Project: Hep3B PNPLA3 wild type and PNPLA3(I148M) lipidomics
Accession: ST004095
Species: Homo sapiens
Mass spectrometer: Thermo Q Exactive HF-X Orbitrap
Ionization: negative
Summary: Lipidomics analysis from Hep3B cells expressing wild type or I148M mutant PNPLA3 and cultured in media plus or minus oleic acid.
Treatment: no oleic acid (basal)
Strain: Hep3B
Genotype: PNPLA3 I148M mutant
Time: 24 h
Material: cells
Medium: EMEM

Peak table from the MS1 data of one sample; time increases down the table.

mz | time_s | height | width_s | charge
1473.072 | 693 | 3.2e5 | 10 | 1
845.536 | 693 | 1.6e5 | 20 | -
214.135 | 693 | 1.5e5 | 61 | -
938.536 | 693 | 1.2e5 | 17 | -
339.200 | 693 | 1.1e5 | 14 | -
680.487 | 693 | 1.0e5 | 7 | -
219.879 | 693 | 8.1e4 | 7 | -
964.550 | 693 | 6.8e4 | 5 | -
844.466 | 694 | 1.6e5 | 14 | -
411.385 | 694 | 1.2e5 | 55 | -
850.484 | 695 | 1.6e5 | 10 | -
1456.039 | 696 | 1.9e5 | 7 | 1
592.436 | 696 | 1.1e5 | 5 | -
1592.086 | 697 | 1.0e5 | 5 | 1
1542.071 | 697 | 9.1e4 | 9 | -
1528.049 | 697 | 7.1e4 | 6 | -
1568.088 | 697 | 2.1e5 | 9 | 1
890.591 | 697 | 1.9e5 | 11 | -
894.483 | 697 | 1.5e5 | 10 | 1
860.585 | 697 | 1.3e5 | 11 | -
673.481 | 697 | 1.1e5 | 14 | -
900.498 | 697 | 1.0e5 | 10 | -
719.586 | 697 | 1.0e5 | 7 | -
495.479 | 697 | 9.0e4 | 10 | -
297.153 | 697 | 7.3e4 | 12 | -
226.978 | 697 | 6.2e4 | 6 | -
1552.058 | 698 | 2.9e5 | 7 | 1
740.157 | 698 | 1.9e5 | 8 | -
1503.046 | 698 | 1.0e5 | 6 | 1
859.587 | 698 | 9.4e4 | 7 | -
1574.040 | 698 | 8.2e4 | 4 | -
236.105 | 698 | 7.9e4 | 16 | -
702.587 | 698 | 6.9e4 | 10 | -
233.930 | 698 | 6.3e4 | 11 | -
454.435 | 698 | 5.4e4 | 10 | -
1482.054 | 699 | 3.0e5 | 7 | 1
876.499 | 699 | 2.3e5 | 7 | 1
878.515 | 699 | 2.0e5 | 10 | -
746.431 | 699 | 1.8e5 | 8 | -
740.894 | 699 | 1.8e5 | 10 | -
734.689 | 699 | 1.5e5 | 10 | -
1594.102 | 699 | 1.3e5 | 10 | 1
483.442 | 699 | 1.2e5 | 38 | -
735.678 | 699 | 8.7e4 | 5 | -
740.174 | 699 | 8.4e4 | 10 | -
803.846 | 699 | 6.6e4 | 6 | -
864.578 | 700 | 3.4e5 | 13 | -
870.483 | 700 | 1.9e5 | 10 | 1
735.582 | 700 | 1.6e5 | 15 | -
1460.069 | 700 | 9.7e4 | 7 | 1
891.595 | 700 | 9.3e4 | 11 | -
202.633 | 700 | 5.7e4 | 4 | -
724.502 | 700 | 5.0e4 | 6 | -
854.513 | 701 | 1.2e5 | 12 | -
900.570 | 701 | 9.4e4 | 10 | -
858.526 | 702 | 1.9e5 | 5 | -
211.097 | 702 | 5.9e4 | 10 | -
1578.071 | 703 | 1.1e5 | 6 | 1
1486.085 | 703 | 9.1e4 | 7 | -
904.536 | 703 | 8.1e4 | 16 | -
704.523 | 704 | 3.2e5 | 9 | 1
1517.144 | 704 | 1.7e5 | 7 | 1
1493.129 | 704 | 1.6e5 | 9 | 1
734.535 | 704 | 1.3e5 | 10 | -
1589.147 | 704 | 1.4e5 | 10 | 1
933.579 | 704 | 1.2e5 | 12 | -
1564.137 | 704 | 9.2e4 | 11 | -
1555.164 | 705 | 1.9e5 | 9 | 1
927.563 | 705 | 1.9e5 | 13 | 1
787.572 | 705 | 8.7e4 | 10 | -
1550.211 | 706 | 3.1e5 | 7 | 1
791.083 | 706 | 1.4e5 | 11 | -
804.207 | 706 | 1.3e5 | 10 | -
795.591 | 706 | 1.1e5 | 13 | -
798.027 | 707 | 1.4e5 | 8 | -
1529.147 | 707 | 1.2e5 | 10 | -
797.205 | 707 | 1.1e5 | 8 | -
1588.141 | 707 | 6.7e4 | 14 | -
220.877 | 707 | 5.9e4 | 16 | -
797.187 | 708 | 1.5e5 | 10 | 3
904.607 | 708 | 1.4e5 | 20 | 1
881.602 | 708 | 9.0e4 | 11 | -
1581.180 | 709 | 3.5e5 | 8 | 1
1543.165 | 709 | 3.1e5 | 10 | 1
824.546 | 709 | 2.9e5 | 20 | -
1563.134 | 709 | 1.7e5 | 20 | -
798.009 | 709 | 1.4e5 | 13 | -
739.590 | 709 | 1.3e5 | 10 | -
676.492 | 709 | 1.3e5 | 8 | -
1638.163 | 709 | 1.3e5 | 10 | -
829.006 | 709 | 9.5e4 | 11 | -
736.581 | 709 | 9.0e4 | 14 | -
740.564 | 709 | 8.1e4 | 4 | -
731.540 | 710 | 3.3e5 | 24 | 1
920.517 | 710 | 1.5e5 | 11 | -
758.580 | 710 | 9.6e4 | 6 | -
207.144 | 710 | 8.1e4 | 12 | -
787.492 | 710 | 8.0e4 | 8 | -
300.096 | 710 | 7.2e4 | 23 | -
959.536 | 710 | 7.1e4 | 5 | -
1620.109 | 710 | 6.1e4 | 8 | -
344.979 | 710 | 5.1e4 | 5 | -
1612.149 | 710 | 1.7e5 | 11 | 1
770.563 | 710 | 1.1e5 | 12 | -
828.137 | 710 | 9.2e4 | 8 | -
207.149 | 710 | 8.4e4 | 12 | -
1536.112 | 711 | 2.3e5 | 16 | 1
825.550 | 711 | 1.5e5 | 12 | -
832.589 | 711 | 1.4e5 | 10 | -
964.551 | 711 | 1.1e5 | 12 | -
797.078 | 711 | 1.1e5 | 11 | -
821.671 | 711 | 8.5e4 | 10 | -
1611.144 | 711 | 7.5e4 | 8 | -
899.566 | 712 | 2.9e5 | 7 | 1
790.152 | 712 | 1.2e5 | 12 | -
921.568 | 712 | 9.5e4 | 13 | -
835.573 | 712 | 7.8e4 | 11 | -
297.153 | 712 | 5.0e4 | 6 | -
582.511 | 713 | 3.8e5 | 9 | 1
467.447 | 713 | 1.5e5 | 63 | -
1539.122 | 713 | 1.1e5 | 19 | -
926.535 | 713 | 1.0e5 | 30 | -
1493.127 | 713 | 9.8e4 | 4 | -
1599.137 | 713 | 7.6e4 | 7 | -
1574.131 | 714 | 3.2e5 | 15 | 1
794.572 | 714 | 2.7e5 | 12 | -
650.498 | 714 | 1.6e5 | 10 | 1
958.534 | 714 | 1.2e5 | 10 | -
862.597 | 714 | 9.3e4 | 28 | -
780.536 | 714 | 6.9e4 | 5 | -
708.546 | 715 | 2.8e5 | 7 | -
920.565 | 715 | 1.5e5 | 18 | -
784.125 | 715 | 8.6e4 | 10 | -
787.597 | 715 | 7.7e4 | 6 | -
807.552 | 715 | 6.4e4 | 7 | -
922.579 | 716 | 2.5e5 | 21 | -
1099.271 | 716 | 1.6e5 | 10 | -
1600.149 | 716 | 1.6e5 | 11 | 1
1562.128 | 716 | 1.1e5 | 18 | -
223.028 | 716 | 8.7e4 | 12 | -
239.060 | 716 | 8.6e4 | 8 | -
870.482 | 716 | 8.3e4 | 9 | -
1100.273 | 717 | 2.1e5 | 8 | 1
1486.083 | 717 | 1.3e5 | 10 | 1
790.453 | 717 | 9.4e4 | 5 | -
756.555 | 717 | 1.9e5 | 12 | -
810.566 | 717 | 1.7e5 | 11 | 1
849.550 | 718 | 3.2e5 | 12 | -
1549.107 | 718 | 2.0e5 | 10 | -
884.565 | 719 | 2.5e5 | 35 | -
876.569 | 719 | 2.2e5 | 13 | -
1506.054 | 719 | 1.3e5 | 8 | 1
937.581 | 719 | 1.3e5 | 5 | -
440.419 | 719 | 6.2e4 | 32 | -
425.400 | 720 | 2.1e5 | 34 | -
1510.084 | 720 | 2.0e5 | 10 | 1
453.431 | 720 | 1.7e5 | 62 | -
1525.104 | 720 | 1.0e5 | 24 | -
1654.102 | 720 | 9.4e4 | 9 | -
1517.131 | 720 | 7.7e4 | 10 | 1
302.829 | 720 | 7.4e4 | 18 | -
876.499 | 720 | 6.3e4 | 8 | -
219.878 | 720 | 6.2e4 | 8 | -
221.154 | 720 | 6.2e4 | 25 | -
955.553 | 721 | 3.2e5 | 9 | 1
894.482 | 721 | 2.0e5 | 10 | 1
1538.113 | 721 | 1.5e5 | 14 | -
900.499 | 721 | 1.4e5 | 11 | 1
764.149 | 721 | 1.2e5 | 7 | -
1556.068 | 721 | 9.8e4 | 9 | -
737.552 | 721 | 7.2e4 | 14 | -
1499.085 | 721 | 6.9e4 | 13 | -
831.646 | 721 | 6.6e4 | 7 | -
397.369 | 721 | 6.3e4 | 29 | -
672.498 | 722 | 2.3e5 | 8 | 1
1530.052 | 722 | 2.1e5 | 7 | 1
1550.113 | 722 | 1.7e5 | 11 | 1
770.496 | 722 | 1.2e5 | 11 | -
770.720 | 722 | 1.2e5 | 6 | -
758.403 | 722 | 1.2e5 | 8 | -
339.200 | 722 | 9.2e4 | 30 | -
743.595 | 722 | 9.1e4 | 45 | 1
757.559 | 722 | 8.5e4 | 28 | -
1494.053 | 723 | 8.8e4 | 5 | -
297.153 | 723 | 7.0e4 | 26 | -
815.649 | 723 | 5.6e4 | 15 | -
836.583 | 723 | 2.2e5 | 18 | 1
923.583 | 723 | 1.5e5 | 17 | -
1496.065 | 723 | 1.0e5 | 10 | -
760.550 | 723 | 1.0e5 | 23 | -
806.554 | 723 | 7.1e4 | 17 | -
242.176 | 723 | 6.8e4 | 12 | -
481.332 | 724 | 1.6e5 | 20 | 1
807.557 | 724 | 8.5e4 | 11 | -
736.551 | 725 | 1.6e5 | 16 | -
1558.080 | 725 | 6.5e4 | 6 | -
698.514 | 726 | 1.5e5 | 12 | -
864.499 | 726 | 8.2e4 | 14 | -
1497.070 | 726 | 7.8e4 | 9 | -
1514.105 | 726 | 6.9e4 | 10 | -
511.474 | 726 | 4.7e4 | 24 | -
747.616 | 727 | 2.4e5 | 34 | 1
826.636 | 727 | 1.5e5 | 21 | -
1500.094 | 727 | 7.1e4 | 4 | -
313.239 | 727 | 4.6e4 | 5 | -
439.416 | 728 | 1.9e5 | 52 | -
848.544 | 728 | 1.9e5 | 10 | -
601.507 | 728 | 1.0e5 | 8 | -
241.996 | 728 | 9.4e4 | 30 | -
485.000 | 728 | 9.1e4 | 46 | -
964.551 | 728 | 7.6e4 | 8 | -
1305.052 | 728 | 7.1e4 | 4 | -
858.484 | 728 | 6.9e4 | 11 | -
482.466 | 728 | 4.1e4 | 19 | -
608.507 | 729 | 9.6e4 | 9 | -
536.529 | 729 | 6.6e4 | 7 | -
1498.078 | 729 | 6.6e4 | 12 | -
1275.793 | 730 | 2.1e5 | 5 | 1
846.527 | 730 | 1.8e5 | 9 | 1
735.582 | 730 | 1.5e5 | 26 | -
586.627 | 730 | 1.3e5 | 4 | -
621.522 | 730 | 1.1e5 | 8 | -
1290.035 | 730 | 1.0e5 | 5 | -
626.537 | 730 | 7.9e4 | 7 | -
939.598 | 730 | 7.6e4 | 9 | -
344.979 | 730 | 7.3e4 | 22 | -
468.450 | 730 | 6.8e4 | 13 | -
841.624 | 730 | 5.8e4 | 11 | -
935.652 | 730 | 5.1e4 | 6 | -
696.488 | 730 | 3.4e5 | 8 | 1
249.978 | 730 | 1.5e5 | 38 | -
582.765 | 730 | 1.4e5 | 5 | 1
882.483 | 730 | 1.1e5 | 4 | -
888.498 | 730 | 8.1e4 | 7 | -
845.535 | 730 | 6.1e4 | 14 | -
749.571 | 730 | 5.6e4 | 8 | -
727.601 | 730 | 4.6e4 | 20 | -
211.097 | 730 | 4.2e4 | 22 | -
310.931 | 731 | 5.3e4 | 15 | -
1122.716 | 732 | 1.1e5 | 8 | 1
781.549 | 732 | 1.1e5 | 10 | -
715.612 | 732 | 7.6e4 | 25 | -
302.833 | 732 | 5.5e4 | 8 | -
312.172 | 732 | 4.5e4 | 14 | -
570.510 | 733 | 1.9e5 | 7 | 1
735.520 | 733 | 1.3e5 | 6 | 1
214.377 | 733 | 1.2e5 | 8 | -
737.679 | 733 | 1.0e5 | 5 | -
299.259 | 733 | 5.1e4 | 8 | -
788.588 | 734 | 1.1e5 | 9 | -
930.624 | 734 | 1.1e5 | 15 | 1
638.498 | 734 | 9.5e4 | 6 | -
934.648 | 734 | 9.1e4 | 7 | -
527.467 | 734 | 7.8e4 | 24 | -
795.587 | 734 | 6.3e4 | 14 | -
964.485 | 734 | 5.5e4 | 12 | -
761.531 | 735 | 2.8e5 | 10 | 1
473.282 | 735 | 1.9e5 | 24 | -
762.601 | 735 | 1.7e5 | 23 | 1
859.590 | 735 | 1.1e5 | 22 | 1
736.585 | 735 | 9.6e4 | 21 | -
805.666 | 735 | 7.5e4 | 8 | 1
877.574 | 735 | 5.5e4 | 8 | -
777.635 | 736 | 2.6e5 | 27 | -
800.546 | 736 | 2.4e5 | 20 | -
902.515 | 736 | 2.2e5 | 13 | 1
719.586 | 736 | 8.7e4 | 24 | -
297.162 | 736 | 6.1e4 | 12 | -
407.169 | 736 | 5.4e4 | 18 | -
812.978 | 736 | 4.6e4 | 8 | -
880.533 | 737 | 1.6e5 | 10 | -
226.978 | 737 | 1.5e5 | 11 | -
896.499 | 737 | 1.5e5 | 10 | 1
219.878 | 737 | 5.0e4 | 11 | -
248.973 | 737 | 1.2e5 | 58 | -
299.919 | 737 | 1.1e5 | 14 | -
970.502 | 737 | 7.6e4 | 10 | -
1038.488 | 737 | 4.6e4 | 9 | -
212.910 | 737 | 4.5e4 | 9 | -
794.633 | 738 | 3.4e5 | 30 | 1
825.634 | 738 | 2.5e5 | 11 | -
910.579 | 738 | 8.3e4 | 11 | -
329.033 | 738 | 7.1e4 | 21 | -
228.905 | 738 | 5.4e4 | 12 | -
242.176 | 738 | 5.3e4 | 9 | -
271.016 | 738 | 5.0e4 | 12 | -
1032.472 | 738 | 4.9e4 | 7 | -
207.088 | 739 | 7.2e4 | 11 | -
555.498 | 739 | 5.7e4 | 13 | -
1233.783 | 739 | 4.5e4 | 6 | 1
661.482 | 740 | 4.7e4 | 11 | -
990.567 | 741 | 6.6e4 | 13 | -
203.060 | 741 | 5.9e4 | 24 | -
799.550 | 742 | 1.4e5 | 7 | -
249.964 | 742 | 1.2e5 | 12 | -
769.573 | 742 | 9.9e4 | 11 | -
1249.779 | 742 | 6.0e4 | 6 | 1
304.914 | 742 | 4.7e4 | 17 | -
313.238 | 742 | 4.1e4 | 13 | -
812.582 | 743 | 3.3e5 | 6 | -
242.943 | 743 | 1.7e5 | 27 | -
690.508 | 743 | 9.5e4 | 6 | 1
509.494 | 743 | 7.0e4 | 12 | -
300.097 | 743 | 7.0e4 | 16 | -
233.930 | 743 | 5.5e4 | 13 | -
359.071 | 743 | 4.1e4 | 11 | -
964.551 | 744 | 8.8e4 | 7 | -
958.534 | 744 | 5.2e4 | 8 | -
827.640 | 744 | 4.1e4 | 9 | -
911.574 | 744 | 1.3e5 | 4 | -
724.529 | 744 | 8.4e4 | 5 | -
499.436 | 744 | 7.1e4 | 17 | -
924.586 | 744 | 4.5e4 | 7 | -
762.566 | 745 | 2.6e5 | 15 | -
713.513 | 745 | 1.8e5 | 11 | -
1207.769 | 745 | 8.4e4 | 3 | -
972.596 | 745 | 7.6e4 | 3 | -
946.580 | 746 | 1.9e5 | 4 | -
914.535 | 747 | 2.0e5 | 5 | -
1577.152 | 747 | 1.3e5 | 6 | -
908.521 | 748 | 3.8e5 | 7 | 1
1510.162 | 748 | 3.2e5 | 4 | -
1614.168 | 748 | 3.2e5 | 4 | 1
801.614 | 748 | 2.0e5 | 6 | -
1588.154 | 748 | 1.8e5 | 5 | -
940.551 | 748 | 1.6e5 | 4 | -
1606.123 | 750 | 3.8e5 | 7 | 1
1535.172 | 750 | 3.3e5 | 7 | 1
772.273 | 750 | 3.3e5 | 4 | -
784.929 | 750 | 2.9e5 | 8 | -
1638.169 | 750 | 2.6e5 | 3 | 1
1500.100 | 750 | 1.8e5 | 6 | 1
796.549 | 750 | 1.8e5 | 4 | -
778.149 | 751 | 3.7e5 | 7 | -
805.720 | 751 | 2.2e5 | 6 | -
1641.185 | 751 | 2.1e5 | 6 | -
804.413 | 751 | 2.9e5 | 7 | -
821.568 | 753 | 3.9e5 | 15 | -
1648.142 | 753 | 3.2e5 | 6 | -
809.593 | 753 | 2.1e5 | 17 | -
908.626 | 753 | 2.0e5 | 5 | -
918.555 | 754 | 3.1e5 | 17 | -
302.829 | 755 | 2.3e5 | 23 | -
201.395 | 756 | 3.2e5 | 18 | -
201.400 | 756 | 2.9e5 | 17 | -
1632.140 | 757 | 3.8e5 | 17 | 1
1524.104 | 757 | 2.5e5 | 6 | -
837.551 | 758 | 3.7e5 | 4 | -
797.927 | 758 | 2.9e5 | 5 | -
779.522 | 758 | 2.2e5 | 4 | -
887.610 | 758 | 2.0e5 | 9 | -
796.547 | 758 | 2.7e5 | 7 | -
811.310 | 759 | 3.3e5 | 5 | -
837.610 | 759 | 2.6e5 | 18 | -
939.597 | 760 | 3.1e5 | 6 | -
830.163 | 760 | 2.8e5 | 8 | 3
302.832 | 760 | 2.0e5 | 12 | -
940.551 | 762 | 2.7e5 | 21 | -
760.515 | 762 | 2.4e5 | 4 | -
823.661 | 762 | 2.3e5 | 13 | -
1659.162 | 762 | 2.2e5 | 9 | -
1450.082 | 762 | 1.8e5 | 9 | -
649.515 | 763 | 2.8e5 | 28 | -
804.437 | 763 | 2.4e5 | 6 | -
963.628 | 763 | 2.0e5 | 7 | -
207.653 | 763 | 1.8e5 | 16 | -
838.628 | 763 | 1.4e5 | 8 | -
207.648 | 764 | 1.7e5 | 21 | -
803.566 | 766 | 2.3e5 | 21 | -
793.630 | 766 | 1.6e5 | 16 | -
888.577 | 767 | 3.3e5 | 13 | -
830.664 | 767 | 2.8e5 | 7 | -
960.552 | 767 | 2.2e5 | 11 | -
820.574 | 768 | 3.9e5 | 10 | -
1531.141 | 768 | 2.0e5 | 9 | -
846.481 | 769 | 3.0e5 | 9 | -
803.619 | 769 | 2.0e5 | 8 | -
710.969 | 770 | 2.4e5 | 9 | -
722.145 | 770 | 2.4e5 | 7 | -
281.249 | 770 | 1.7e5 | 10 | -
736.681 | 771 | 2.9e5 | 10 | -
1482.053 | 771 | 1.5e5 | 5 | -
425.400 | 771 | 1.2e5 | 15 | -
748.469 | 772 | 3.3e5 | 10 | -
1570.104 | 772 | 2.5e5 | 13 | 1
737.672 | 772 | 1.7e5 | 10 | -
1641.185 | 772 | 1.3e5 | 5 | -
826.502 | 773 | 2.2e5 | 7 | -
1614.165 | 773 | 2.0e5 | 9 | 1
716.168 | 773 | 1.4e5 | 6 | -
856.526 | 774 | 2.5e5 | 10 | 1
743.166 | 774 | 1.8e5 | 5 | -
762.530 | 774 | 1.8e5 | 5 | -
878.513 | 775 | 2.8e5 | 5 | -
1508.069 | 775 | 1.9e5 | 4 | 1
1555.139 | 776 | 1.6e5 | 5 | -
922.579 | 777 | 3.6e5 | 9 | 1
481.463 | 777 | 1.4e5 | 4 | -
1532.070 | 777 | 1.7e5 | 4 | -
866.582 | 777 | 1.7e5 | 5 | -
